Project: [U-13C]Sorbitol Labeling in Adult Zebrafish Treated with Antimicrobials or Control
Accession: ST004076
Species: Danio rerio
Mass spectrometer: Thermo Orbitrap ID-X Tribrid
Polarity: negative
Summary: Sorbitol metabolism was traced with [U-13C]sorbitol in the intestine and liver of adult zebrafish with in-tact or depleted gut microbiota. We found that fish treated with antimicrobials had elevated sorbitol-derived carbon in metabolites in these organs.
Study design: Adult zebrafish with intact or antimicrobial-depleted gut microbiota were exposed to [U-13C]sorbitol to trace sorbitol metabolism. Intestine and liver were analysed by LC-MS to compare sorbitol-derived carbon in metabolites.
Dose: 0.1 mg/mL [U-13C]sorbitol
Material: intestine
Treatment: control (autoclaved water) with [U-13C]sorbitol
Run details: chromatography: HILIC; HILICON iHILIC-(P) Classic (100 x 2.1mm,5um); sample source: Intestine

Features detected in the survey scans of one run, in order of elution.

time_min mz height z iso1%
1.41 302.143 6.9e4 - -
1.41 276.127 4.6e4 - -
1.41 360.185 2.7e4 - -
1.41 621.401 2.0e4 - -
1.41 329.152 1.8e4 - -
1.41 269.139 1.5e4 - -
1.41 374.230 1.3e4 - -
1.41 292.122 1.1e4 - -
1.41 270.101 1.1e4 - -
1.41 288.052 1.0e4 - -
1.41 155.071 1.0e4 - -
1.41 68.996 8.2e3 - -
1.41 316.160 7.6e3 - -
1.41 398.164 7.4e3 - -
1.41 374.164 5.5e3 - -
1.42 348.149 6.1e4 1 21
1.42 327.222 5.8e4 - -
1.42 356.171 4.2e4 1 30
1.42 320.154 2.4e4 - -
1.42 442.227 2.4e4 - -
1.42 342.138 2.4e4 - -
1.42 278.143 2.0e4 - -
1.42 228.070 2.0e4 - -
1.42 310.133 1.2e4 - -
1.42 312.128 1.1e4 - -
1.42 814.560 8.5e3 - -
1.42 451.236 5.4e3 - -
1.42 483.273 6.1e4 1 35
1.42 230.997 4.8e4 - -
1.42 368.153 3.5e4 - -
1.42 516.328 3.2e4 - -
1.42 315.065 2.6e4 - -
1.42 557.315 2.3e4 - -
1.42 350.201 1.9e4 - -
1.42 215.128 1.2e4 - -
1.42 470.222 8.4e3 - -
1.42 227.165 7.0e3 - -
1.43 298.112 1.2e5 - -
1.43 346.133 5.7e4 1 17
1.43 259.064 4.3e4 - -
1.43 404.175 4.0e4 - -
1.43 368.130 3.5e4 - -
1.43 396.185 3.4e4 - -
1.43 334.169 2.8e4 - -
1.43 169.123 2.0e4 - -
1.43 262.112 2.0e4 - -
1.43 303.146 1.4e4 - -
1.43 215.165 6.9e3 - -
1.44 511.273 8.3e4 1 29
1.44 346.169 6.7e4 1 24
1.44 440.211 4.1e4 - -
1.44 390.196 2.4e4 - -
1.44 318.138 2.2e4 - -
1.44 597.308 1.7e4 - -
1.44 183.139 1.3e4 - -
1.44 300.193 1.3e4 - -
1.44 484.238 1.3e4 - -
1.44 101.061 1.2e4 - -
1.44 243.196 1.2e4 - -
1.44 241.181 9.4e3 - -
1.44 541.283 8.9e3 - -
1.44 758.497 7.4e3 - -
1.44 388.245 6.9e3 - -
1.44 516.330 4.9e4 - -
1.44 531.289 2.6e4 - -
1.44 385.169 1.8e4 - -
1.44 360.214 1.4e4 - -
1.44 392.211 1.3e4 - -
1.44 288.127 1.1e4 - -
1.44 217.003 8.2e3 - -
1.44 442.191 7.4e3 - -
1.44 255.160 6.1e3 - -
1.45 360.149 5.4e4 1 34
1.45 244.137 4.9e4 - -
1.45 264.127 3.8e4 - -
1.45 213.149 2.7e4 - -
1.45 299.115 2.0e4 - -
1.45 187.134 1.9e4 - -
1.45 404.211 1.5e4 - -
1.45 253.144 1.1e4 - -
1.45 799.597 1.1e4 - -
1.45 514.933 9.1e3 - -
1.45 428.211 8.4e3 - -
1.45 392.174 7.6e3 - -
1.45 295.191 7.4e3 - -
1.46 112.986 5.9e4 - -
1.46 217.144 1.9e4 - -
1.46 112.051 1.9e4 - -
1.46 637.396 1.4e4 - -
1.46 116.072 8.5e3 - -
1.46 101.024 7.4e3 - -
1.46 128.826 4.5e4 - -
1.46 761.581 3.7e4 - -
1.46 251.150 3.5e4 - -
1.46 516.337 2.6e4 - -
1.46 336.185 2.2e4 - -
1.46 275.115 1.8e4 - -
1.46 416.211 1.3e4 - -
1.46 95.951 9.3e3 - -
1.47 344.154 1.5e5 - -
1.47 481.236 1.1e5 1 28
1.47 272.096 5.8e4 - -
1.47 128.828 5.0e4 - -
1.47 384.149 3.8e4 - -
1.47 250.112 3.4e4 - -
1.47 362.164 2.9e4 - -
1.48 437.267 1.1e5 - -
1.48 527.268 9.8e4 1 24
1.49 580.363 8.3e4 - -
1.50 496.267 1.5e5 - -
1.50 332.117 1.0e5 - -
1.50 173.118 6.5e4 - -
1.50 409.236 1.4e5 - -
1.51 133.077 1.4e5 - -
1.51 462.299 1.2e5 - -
1.51 531.687 9.3e4 - -
1.51 506.324 8.5e4 - -
1.52 329.248 7.9e4 - -
1.52 535.313 5.5e4 - -
1.52 465.320 5.9e4 - -
1.52 95.951 3.5e4 - -
1.54 582.378 8.2e4 - -
1.54 479.298 5.0e4 - -
1.54 158.127 1.9e4 - -
1.55 532.284 1.4e5 - -
1.55 234.080 3.1e4 - -
1.55 530.916 1.8e4 - -
1.55 101.024 1.5e4 - -
1.56 531.216 1.6e4 - -
1.56 531.818 1.5e4 - -
1.58 259.064 8.1e3 - -
1.58 388.179 7.9e3 - -
1.58 68.996 1.3e4 - -
1.58 129.092 8.6e3 - -
1.59 217.003 6.7e4 - -
1.59 120.038 5.9e4 - -
1.59 201.025 1.9e4 - -
1.59 96.970 1.4e4 - -
1.59 398.190 8.7e3 - -
1.60 245.049 5.7e4 1 15
1.60 230.997 1.4e4 - -
1.60 531.695 9.2e3 - -
1.60 241.144 7.7e3 - -
1.60 527.664 7.6e3 - -
1.60 171.139 1.6e4 - -
1.60 467.298 1.3e4 - -
1.60 180.033 1.2e4 - -
1.60 111.020 1.1e4 - -
1.60 169.098 9.9e3 - -
1.60 185.118 7.5e3 - -
1.61 142.020 1.5e4 - -
1.61 121.039 1.3e4 - -
1.61 502.293 1.1e4 - -
1.61 376.143 9.7e3 - -
1.61 142.051 5.5e3 - -
1.61 249.099 4.0e3 - -
1.62 123.902 1.7e4 - -
1.62 155.071 9.7e3 - -
1.62 262.075 6.2e3 - -
1.62 147.030 6.0e3 - -
1.63 477.283 1.1e4 - -
1.63 239.129 6.4e3 - -
1.63 132.868 6.2e3 - -
1.63 229.155 4.3e3 - -
1.63 121.031 9.4e3 - -
1.63 125.899 5.0e3 - -
1.64 531.169 1.0e4 - -
1.64 163.040 8.7e3 - -
1.64 169.087 5.5e3 - -
1.64 463.303 5.2e3 - -
1.64 114.020 4.7e3 - -
1.65 479.298 1.2e4 - -
1.65 531.388 8.0e3 - -
1.65 450.298 6.7e3 - -
1.65 329.190 6.4e3 - -
1.65 87.045 4.6e3 - -
1.65 105.019 5.0e3 - -
1.66 116.072 1.6e4 - -
1.66 199.097 5.8e3 - -
1.66 498.327 5.2e3 - -
1.67 156.001 5.8e3 - -
1.67 332.117 4.1e3 - -
1.67 94.991 3.9e3 - -
1.67 227.129 2.2e4 - -
1.67 156.991 1.7e4 - -
1.67 88.004 7.1e3 - -
1.67 135.045 5.5e3 - -
1.67 429.140 4.4e3 - -
1.67 138.020 3.7e3 - -
1.68 131.071 1.5e4 - -
1.68 114.936 6.1e3 - -
1.69 89.024 7.2e4 - -
1.69 283.243 5.0e3 - -
1.70 115.040 1.8e4 - -
1.70 173.082 1.4e4 - -
1.70 230.013 6.8e3 - -
1.70 499.310 6.0e3 - -
1.70 110.025 5.3e3 - -
1.70 112.052 1.0e4 - -
1.70 304.236 9.4e3 - -
1.70 119.040 5.3e3 - -
1.71 182.046 2.0e4 - -
1.71 136.892 4.5e3 - -
1.72 155.002 1.2e5 - -
1.72 129.056 9.4e4 1 4
1.72 270.101 1.5e4 - -
1.72 87.009 1.3e4 - -
1.72 178.051 7.2e3 - -
1.72 137.024 5.5e3 - -
1.73 187.097 5.2e4 1 14
1.73 159.066 1.0e4 - -
1.73 171.066 7.7e3 - -
1.73 87.009 7.1e3 - -
1.73 229.156 4.8e3 - -
1.73 158.939 6.4e3 - -
1.73 82.041 5.3e3 - -
1.73 175.097 5.2e3 - -
1.73 531.220 5.1e3 - -
1.73 544.303 3.8e3 - -
1.74 185.009 1.3e4 - -
1.75 185.082 1.3e4 - -
1.75 227.092 7.4e3 - -
1.75 536.305 4.6e3 - -
1.75 124.040 5.4e3 - -
1.76 113.061 6.8e3 - -
1.77 118.993 9.5e3 - -
1.77 147.066 5.0e3 - -
1.77 203.092 4.2e3 - -
1.78 101.061 9.5e3 - -
1.79 145.050 7.2e3 - -
1.79 138.019 5.5e3 - -
1.79 531.378 5.0e3 - -
1.80 532.347 8.5e3 - -
1.80 147.946 4.0e3 - -
1.81 143.071 1.7e4 - -
1.81 173.423 1.6e4 - -
1.81 128.010 7.1e3 - -
1.81 531.416 6.3e3 - -
1.81 117.019 6.0e3 - -
1.81 279.995 3.8e3 - -
1.82 614.305 8.0e3 - -
1.83 465.320 8.9e3 - -
1.83 536.306 6.2e3 - -
1.83 297.153 4.8e3 - -
1.83 533.328 4.3e3 - -
1.84 357.175 3.7e3 - -
1.85 819.595 4.3e3 - -
1.86 864.576 1.7e4 - -
1.86 99.008 3.8e3 - -
1.86 227.201 8.9e3 - -
1.87 413.291 6.7e3 - -
1.88 816.576 1.3e4 - -
1.88 79.957 5.4e3 - -
1.88 546.284 9.6e3 - -
1.88 83.025 8.4e3 - -
1.88 363.209 6.3e3 - -
1.89 330.252 1.5e4 - -
1.90 389.291 2.1e4 - -
1.90 479.297 1.7e4 - -
1.90 307.264 1.4e4 - -
1.90 284.267 1.1e4 - -
1.90 450.299 1.1e4 - -
1.90 447.311 6.1e3 - -
1.90 133.326 4.4e3 - -
1.91 302.220 1.4e4 - -
1.91 612.335 9.9e3 - -
1.91 277.217 9.2e3 - -
1.91 356.171 3.0e4 - -
1.91 482.316 1.5e4 - -
1.93 532.347 3.3e4 - -
1.94 531.386 3.2e4 - -
1.94 73.029 2.7e4 - -
1.95 517.300 4.4e4 - -
1.95 117.056 1.7e4 - -
1.95 157.051 1.1e5 - -
1.95 546.319 7.9e4 - -
1.95 308.026 7.1e4 - -
1.95 497.295 4.7e4 - -
1.95 330.138 2.8e4 - -
1.95 146.025 2.7e4 - -
1.96 409.236 1.4e5 - -
1.96 531.364 8.3e4 - -
1.96 546.281 8.2e4 - -
1.96 496.267 6.2e4 - -
1.96 143.035 4.3e4 - -
1.96 487.274 3.6e4 - -
1.96 133.326 3.1e4 - -
1.96 544.303 3.1e4 - -
1.97 532.261 6.0e4 - -
1.97 531.524 5.1e4 - -
1.97 518.288 1.4e5 - -
1.97 79.956 5.1e4 - -
1.97 130.087 2.7e4 - -
1.97 221.068 2.3e4 - -
1.98 362.164 3.5e4 - -
1.98 502.293 3.5e4 - -
1.99 228.033 9.3e4 - -
1.99 360.148 3.4e4 - -
1.99 95.951 2.9e4 - -
1.99 500.296 1.2e5 - -
1.99 525.303 7.3e4 - -
1.99 530.857 4.2e4 - -
1.99 96.959 2.9e4 - -
1.99 279.995 2.7e4 - -
2.00 96.969 6.3e4 - -
2.00 274.112 2.9e4 - -
2.01 397.187 5.3e4 - -
2.01 100.934 2.3e4 - -
2.02 173.424 1.5e5 - -
2.02 543.299 8.0e4 - -
2.02 549.301 4.9e4 - -
2.02 531.819 4.2e4 - -
2.02 549.288 3.3e4 - -
2.03 437.267 8.3e4 - -
2.03 530.911 7.6e4 - -
2.03 132.951 1.2e5 - -
2.03 78.959 6.5e4 - -
2.04 217.003 5.0e4 - -
2.04 290.107 4.0e4 - -
2.05 531.249 1.3e5 - -
2.05 500.285 1.1e5 - -
2.05 531.525 5.7e4 - -
2.05 117.929 4.1e4 - -
2.05 410.239 3.1e4 - -
2.05 173.424 1.2e5 - -
2.05 531.686 8.1e4 - -
2.05 530.780 5.1e4 - -
2.06 544.303 3.7e4 - -
2.06 344.153 3.6e4 - -
2.07 531.363 1.0e5 1 42
2.07 248.973 6.9e4 - -
2.07 531.519 5.5e4 - -
2.07 112.052 3.0e4 - -
2.08 531.357 1.1e5 1 41
2.08 376.144 5.0e4 - -
2.08 339.200 4.7e4 - -
2.09 531.234 7.4e4 - -
2.09 531.370 5.9e4 - -
2.09 79.957 3.1e4 - -
2.09 262.075 3.6e4 - -
2.09 466.292 3.1e4 - -
2.09 211.061 2.9e4 - -
2.10 531.080 6.7e4 - -
2.10 531.403 5.9e4 - -
2.11 325.184 9.2e4 - -
2.11 531.692 5.3e4 - -
2.11 530.856 3.5e4 - -
2.12 311.169 1.2e5 1 23
2.12 476.278 8.6e4 - -
2.12 187.097 2.6e4 - -
2.12 185.009 2.5e4 - -
2.12 171.102 2.3e4 - -
2.13 531.220 6.4e4 - -
2.13 297.153 6.1e4 - -
2.14 531.078 4.8e4 - -
2.14 512.270 3.2e4 - -
2.14 497.293 2.7e4 - -
2.14 243.052 2.5e4 - -
2.14 280.236 2.1e4 - -
2.15 549.301 3.4e4 - -
2.15 532.272 1.1e5 - -
2.16 536.302 5.1e4 - -
2.17 613.303 5.6e4 - -
2.17 479.277 4.8e4 - -
2.17 147.030 2.0e4 - -
2.17 283.264 6.6e4 - -
2.17 546.284 3.6e4 - -
2.17 762.508 3.6e4 - -
2.18 531.686 3.9e4 - -
2.18 530.907 3.8e4 - -
2.18 301.217 3.5e4 - -
2.18 118.992 2.3e4 - -
2.18 180.033 1.8e4 - -
2.18 114.934 1.7e4 - -
2.19 180.030 1.4e4 - -
2.20 527.305 1.3e5 - -
2.20 531.364 5.6e4 - -
2.20 356.171 3.1e4 - -
2.20 103.040 2.9e4 - -
2.20 262.075 2.2e4 - -
2.21 531.430 3.2e4 - -
2.21 527.664 1.9e4 - -
2.21 143.071 2.1e4 - -
2.22 293.176 6.0e4 - -
2.22 280.236 2.6e4 - -
2.22 121.030 2.0e4 - -
2.22 179.046 1.3e4 - -
2.23 112.052 3.1e4 - -
2.23 389.290 2.1e4 - -
2.23 203.002 1.9e4 - -
2.23 312.172 1.5e4 - -
2.24 528.308 4.7e4 - -
2.24 130.087 2.9e4 - -
2.25 151.043 5.7e4 - -
2.25 185.082 1.3e4 - -
2.25 529.321 7.1e4 - -
2.26 68.996 8.6e4 - -
2.26 180.033 3.0e4 - -
2.26 350.164 2.3e4 - -
2.31 202.079 2.1e4 - -
